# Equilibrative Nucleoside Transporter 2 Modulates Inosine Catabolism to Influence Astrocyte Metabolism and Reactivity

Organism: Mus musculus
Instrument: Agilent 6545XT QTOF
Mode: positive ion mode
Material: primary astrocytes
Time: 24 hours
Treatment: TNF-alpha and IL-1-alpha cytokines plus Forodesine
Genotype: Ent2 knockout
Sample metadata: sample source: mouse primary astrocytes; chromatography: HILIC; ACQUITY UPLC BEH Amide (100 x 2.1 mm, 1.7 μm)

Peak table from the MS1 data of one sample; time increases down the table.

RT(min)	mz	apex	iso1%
11.96	125.071	3.3e2	-
11.97	105.954	4.4e2	-
11.97	153.138	3.2e2	-
11.98	79.054	3.4e2	-
12.01	84.045	3.6e2	-
12.01	128.070	3.1e2	-
12.02	125.071	3.4e2	-
12.04	141.091	3.4e2	-
12.05	55.054	3.2e2	-
12.05	110.096	3.2e2	-
12.05	124.077	3.2e2	-
12.05	359.123	2.5e2	-
12.07	157.169	3.3e2	-
12.07	225.131	3.5e2	-
12.07	111.044	3.4e2	-
12.07	200.094	2.6e2	-
12.08	100.076	3.6e2	-
12.08	155.107	2.7e2	-
12.09	181.123	3.1e2	-
12.10	329.157	3.4e2	-
12.10	112.095	2.8e2	-
12.11	147.169	3.0e2	-
12.12	85.084	4.0e2	-
12.13	619.180	3.4e2	-
12.13	345.130	3.2e2	-
12.13	438.099	2.8e2	-
12.14	96.080	4.7e2	-
12.14	211.133	2.6e2	-
12.15	250.986	5.1e2	-
12.15	122.096	4.6e2	-
12.16	128.070	2.7e2	-
12.18	123.055	2.9e2	-
12.19	202.105	5.7e2	-
12.19	124.076	4.5e2	-
12.19	132.076	4.1e2	-
12.20	159.168	4.1e2	-
12.20	124.086	3.4e2	-
12.21	82.065	3.8e2	-
12.23	165.090	2.6e2	-
12.24	105.954	3.6e2	-
12.26	329.157	3.6e2	-
12.27	153.138	3.6e2	-
12.29	109.064	5.1e2	-
12.29	85.065	3.9e2	-
12.30	436.112	4.1e2	-
12.30	429.240	2.5e2	-
12.31	101.060	6.4e2	-
12.32	147.169	3.0e2	-
12.33	79.054	3.7e2	-
12.33	71.086	2.7e2	-
12.34	211.134	2.9e2	-
12.37	123.081	1.4e3	-
12.37	463.316	2.9e2	-
12.37	139.094	2.8e2	-
12.37	181.123	3.9e2	-
12.38	112.076	2.7e2	-
12.40	129.102	4.0e2	-
12.40	155.107	3.1e2	-
12.40	83.085	3.1e2	-
12.41	288.289	3.0e2	-
12.42	125.096	3.7e2	-
12.42	253.227	2.5e2	-
12.43	251.982	5.7e2	-
12.43	345.130	4.3e2	-
12.44	113.060	6.7e2	-
12.44	155.070	4.2e2	-
12.44	105.954	3.9e2	-
12.45	265.003	2.6e2	-
12.46	421.328	7.0e2	-
12.46	193.122	3.0e2	-
12.47	141.091	4.1e2	-
12.47	157.086	3.4e2	-
12.47	112.076	2.7e2	-
12.48	95.086	8.3e2	-
12.48	137.097	5.9e2	-
12.48	110.096	3.4e2	-
12.49	97.065	1.4e3	-
12.49	179.106	3.0e2	-
12.50	112.095	3.0e2	-
12.50	147.169	3.0e2	-
12.51	103.086	8.0e2	-
12.51	99.044	7.0e2	-
12.51	136.062	6.0e2	-
12.52	211.133	2.9e2	-
12.52	165.090	2.7e2	-
12.53	111.044	4.0e2	-
12.54	169.085	6.4e2	-
12.54	437.302	2.9e2	-
12.56	223.976	1.2e3	-
12.57	139.050	5.4e2	-
12.57	250.891	2.8e2	-
12.57	128.070	2.4e2	-
12.58	156.139	8.0e2	-
12.58	109.101	5.8e2	-
12.58	320.873	3.2e2	-
12.58	83.085	2.5e2	-
12.59	115.076	7.0e2	-
12.60	391.284	4.2e2	-
12.60	463.316	2.9e2	-
12.61	183.101	4.8e2	-
12.61	112.095	2.9e2	-
12.62	112.076	3.2e2	-
12.62	96.080	2.7e2	-
12.62	109.064	5.5e2	-
12.64	82.065	2.7e2	-
12.67	155.107	4.4e2	-
12.67	437.301	2.4e2	-
12.68	250.891	3.0e2	-
12.68	429.239	2.9e2	-
12.69	79.054	3.6e2	-
12.72	179.106	3.8e2	-
12.73	121.101	6.8e2	-
12.74	139.094	3.5e2	-
12.74	239.127	3.3e2	-
12.74	211.133	3.1e2	-
12.75	74.096	3.0e2	-
12.76	142.122	4.0e2	-
12.76	288.289	3.9e2	-
12.76	253.227	3.6e2	-
12.76	463.317	2.4e2	-
12.77	345.129	3.4e2	-
12.77	157.169	3.0e2	-
12.77	169.133	2.8e2	-
12.79	55.054	3.9e2	-
12.79	152.070	3.8e2	-
12.81	85.065	4.0e2	-
12.81	96.080	3.3e2	-
12.82	108.044	4.7e2	-
12.82	83.050	4.4e2	-
12.82	413.264	3.0e2	-
12.82	83.085	2.8e2	-
12.83	122.096	4.5e2	-
12.83	153.138	4.1e2	-
12.83	157.086	3.3e2	-
12.84	237.195	4.6e2	-
12.84	253.227	4.5e2	-
12.84	329.157	2.9e2	-
12.85	265.002	3.2e2	-
12.86	196.169	1.3e3	-
12.86	111.044	4.0e2	-
12.87	123.055	2.9e2	-
12.88	153.091	5.4e2	-
12.89	123.117	4.3e2	-
12.89	157.169	3.7e2	-
12.90	176.875	2.7e2	-
12.91	137.096	5.3e2	-
12.91	142.122	3.3e2	-
12.92	119.086	4.1e2	-
12.92	437.302	2.9e2	-
12.93	179.106	3.7e2	-
12.94	253.227	4.5e2	-
12.94	250.987	3.2e2	-
12.95	96.080	3.2e2	-
12.95	123.055	3.1e2	-
12.96	153.138	3.8e2	-
12.97	155.070	4.9e2	-
12.97	463.316	3.4e2	-
12.97	155.108	3.2e2	-
13.00	107.086	4.1e2	-
13.00	74.096	3.4e2	-
13.02	132.076	4.7e2	-
13.02	195.138	4.7e2	-
13.02	169.133	3.2e2	-
13.02	165.090	3.2e2	-
13.03	157.086	3.2e2	-
13.04	449.358	3.6e2	-
13.05	79.054	4.7e2	-
13.05	214.179	3.9e2	-
13.05	83.050	3.8e2	-
13.05	55.054	3.7e2	-
13.06	222.113	2.8e2	-
13.07	139.075	7.1e2	-
13.08	463.316	3.0e2	-
13.09	112.095	3.5e2	-
13.11	132.076	3.0e2	-
13.11	193.121	2.6e2	-
13.14	127.074	6.1e2	-
13.14	85.065	3.9e2	-
13.15	152.070	4.1e2	-
13.15	228.194	3.4e2	-
13.15	239.212	3.2e2	-
13.16	241.002	6.1e2	-
13.16	124.086	5.0e2	-
13.16	250.987	2.9e2	-
13.17	265.002	3.4e2	-
13.17	105.954	3.1e2	-
13.19	193.121	2.9e2	-
13.19	425.362	2.7e2	-
13.20	100.082	3.2e2	-
13.21	124.076	5.4e2	-
13.21	176.874	3.3e2	-
13.22	437.302	2.8e2	-
13.23	288.288	4.3e2	-
13.23	181.123	2.8e2	-
13.23	108.044	2.5e2	-
13.25	111.044	3.2e2	-
13.26	345.130	3.7e2	-
13.26	265.003	2.6e2	-
13.29	109.064	4.9e2	-
13.29	139.094	3.8e2	-
13.31	429.241	2.9e2	-
13.31	105.954	4.0e2	-
13.32	393.286	4.5e2	-
13.32	93.070	4.1e2	-
13.32	110.096	3.3e2	-
13.34	125.071	4.6e2	-
13.35	55.054	3.5e2	-
13.35	222.113	3.1e2	-
13.36	123.117	3.7e2	-
13.36	118.122	3.6e2	-
13.37	463.316	3.1e2	-
13.38	74.096	3.9e2	-
13.38	142.122	3.6e2	-
13.39	111.044	2.9e2	-
13.42	81.070	7.8e2	-
13.42	96.080	3.1e2	-
13.43	141.091	3.5e2	-
13.45	136.062	3.1e2	-
13.45	222.113	3.0e2	-
13.46	119.086	3.5e2	-
13.46	143.117	2.9e2	-
13.47	345.130	3.5e2	-
13.48	157.086	3.5e2	-
13.48	123.117	3.3e2	-
13.48	73.085	2.6e2	-
13.50	425.361	3.0e2	-
13.50	447.343	3.0e2	-
13.51	124.076	4.8e2	-
13.51	81.913	4.1e2	-
13.51	138.066	1.4e3	-
13.51	107.086	3.7e2	-
13.54	112.076	3.3e2	-
13.54	195.123	2.9e2	-
13.56	113.115	3.3e2	-
13.56	82.065	3.5e2	-
13.59	117.110	5.6e2	-
13.61	75.092	3.4e2	-
13.61	214.179	4.2e2	-
13.61	107.086	3.9e2	-
13.61	181.123	3.3e2	-
13.66	110.096	3.4e2	-
13.68	139.094	3.2e2	-
13.70	198.197	2.7e2	-
13.71	109.064	3.9e2	-
13.71	118.122	3.7e2	-
13.71	153.138	4.1e2	-
13.72	112.095	4.3e2	-
13.72	93.070	3.4e2	-
13.72	110.096	3.3e2	-
13.75	96.080	3.2e2	-
13.76	85.065	2.5e2	-
13.80	109.064	4.2e2	-
13.81	288.289	3.7e2	-
13.81	107.086	2.9e2	-
13.81	143.117	5.0e2	-
13.81	152.070	3.4e2	-
13.81	105.954	3.3e2	-
13.81	77.038	3.3e2	-
13.82	195.138	3.0e2	-
13.83	137.097	3.2e2	-
13.83	110.096	3.1e2	-
13.87	117.110	3.7e2	-
13.90	146.926	3.2e2	-
13.91	112.076	3.6e2	-
13.96	306.857	3.8e2	-
13.96	251.981	2.6e2	-
13.96	124.076	4.7e2	-
13.96	391.284	3.4e2	-
13.96	119.086	3.3e2	-
13.98	140.002	2.4e2	-
13.99	139.094	3.5e2	-
13.99	96.080	2.8e2	-
14.01	122.096	4.2e2	-
14.01	127.075	2.8e2	-
14.01	393.286	3.6e2	-
14.01	82.914	3.2e2	-
14.02	195.138	3.6e2	-
14.02	156.139	3.4e2	-
14.04	421.328	3.3e2	-
14.04	105.954	3.2e2	-
14.05	82.065	2.7e2	-
14.06	153.138	2.5e2	-
14.06	183.101	2.7e2	-
14.08	113.115	4.0e2	-
14.08	222.113	3.2e2	-
14.11	162.899	2.8e2	-
14.11	74.096	5.8e2	-
14.13	241.002	2.6e2	-
14.15	393.285	2.8e2	-
14.15	170.128	2.7e2	-
14.18	91.054	3.2e2	-
14.19	110.096	4.8e2	-
14.20	99.972	3.0e2	-
14.21	110.071	3.8e2	-
14.22	153.091	2.7e2	-
14.23	485.429	2.8e2	-
14.26	115.076	3.4e2	-
14.27	152.070	3.0e2	-
14.27	143.118	2.8e2	-
14.30	372.829	3.2e2	-
14.31	109.076	4.1e2	-
14.32	194.117	3.5e2	-
14.32	485.428	2.9e2	-
14.34	393.285	3.0e2	-
14.37	99.973	3.3e2	-
14.40	104.993	3.3e2	-
14.40	139.095	3.3e2	-
14.41	149.023	3.0e2	-
14.42	153.138	3.6e2	-
14.45	146.926	2.9e2	-
14.46	234.917	4.6e2	-
14.46	143.018	3.2e2	-
14.46	81.913	3.1e2	-
14.47	126.022	2.8e2	-
14.48	399.346	2.7e2	-
14.50	169.085	3.1e2	-
14.50	105.954	2.9e2	-
14.51	109.064	3.0e2	-
14.54	104.107	1.2e3	-
14.54	139.075	2.3e2	-
14.55	96.080	3.6e2	-
14.55	82.914	3.0e2	-
14.55	162.899	3.7e2	-
14.57	137.097	2.9e2	-
14.58	110.096	4.0e2	-
14.60	99.978	3.7e2	-
14.60	153.138	3.1e2	-
14.60	288.288	3.1e2	-
14.60	152.070	3.2e2	-
14.62	77.038	3.0e2	-
14.65	234.917	3.1e2	-
14.65	124.076	4.3e2	-
14.65	399.346	2.7e2	-
14.68	126.021	4.4e2	-
14.69	139.095	4.5e2	-
14.69	109.076	3.8e2	-
14.70	125.071	3.9e2	-
14.70	241.002	2.8e2	-
14.70	70.065	2.6e2	-
14.70	169.086	3.0e2	-
14.71	149.024	3.7e2	-
14.72	122.096	3.6e2	-
14.74	81.913	3.4e2	-
14.75	99.973	3.5e2	-
14.76	124.076	4.5e2	-
14.76	372.829	3.2e2	-
14.76	183.101	2.7e2	-
14.78	82.914	2.8e2	-
14.80	101.008	4.2e2	-
14.80	99.979	2.6e2	-
14.80	109.101	2.5e2	-
14.80	318.946	2.5e2	-
14.81	112.095	3.7e2	-
14.81	78.956	2.9e2	-
14.82	139.075	3.7e2	-
14.82	152.070	3.2e2	-
14.83	104.071	2.8e2	-
14.86	125.071	3.1e2	-
14.87	101.008	3.3e2	-
14.89	99.976	3.9e2	-
14.89	139.094	2.5e2	-
14.91	288.288	2.8e2	-
14.93	77.038	3.0e2	-
14.95	169.085	4.1e2	-
14.95	126.021	3.6e2	-
14.96	393.285	3.3e2	-
14.96	153.138	3.3e2	-
14.97	110.071	3.7e2	-
14.97	105.954	3.4e2	-
14.97	122.096	2.7e2	-
14.98	99.978	4.0e2	-
14.98	109.101	3.2e2	-
15.00	234.917	3.6e2	-
15.00	146.926	3.6e2	-
15.00	124.086	2.9e2	-
15.01	139.075	2.9e2	-
15.02	112.095	3.1e2	-
15.02	77.038	2.7e2	-
15.03	399.346	3.0e2	-
15.04	288.288	3.5e2	-
15.05	125.071	4.1e2	-
15.05	162.899	3.7e2	-
15.05	115.076	4.1e2	-
15.08	82.914	3.4e2	-
15.11	109.075	3.4e2	-
15.12	139.075	3.9e2	-
15.14	356.854	2.9e2	-
15.14	169.085	2.5e2	-
15.15	234.917	3.1e2	-
15.15	393.285	2.7e2	-
15.17	153.138	3.0e2	-
15.18	122.096	2.9e2	-
15.19	149.024	3.2e2	-
15.19	112.095	2.9e2	-
15.20	139.095	3.4e2	-
15.21	93.070	2.6e2	-
15.25	391.284	3.5e2	-
15.25	82.914	2.5e2	-
15.26	126.021	3.3e2	-
15.26	152.070	3.1e2	-
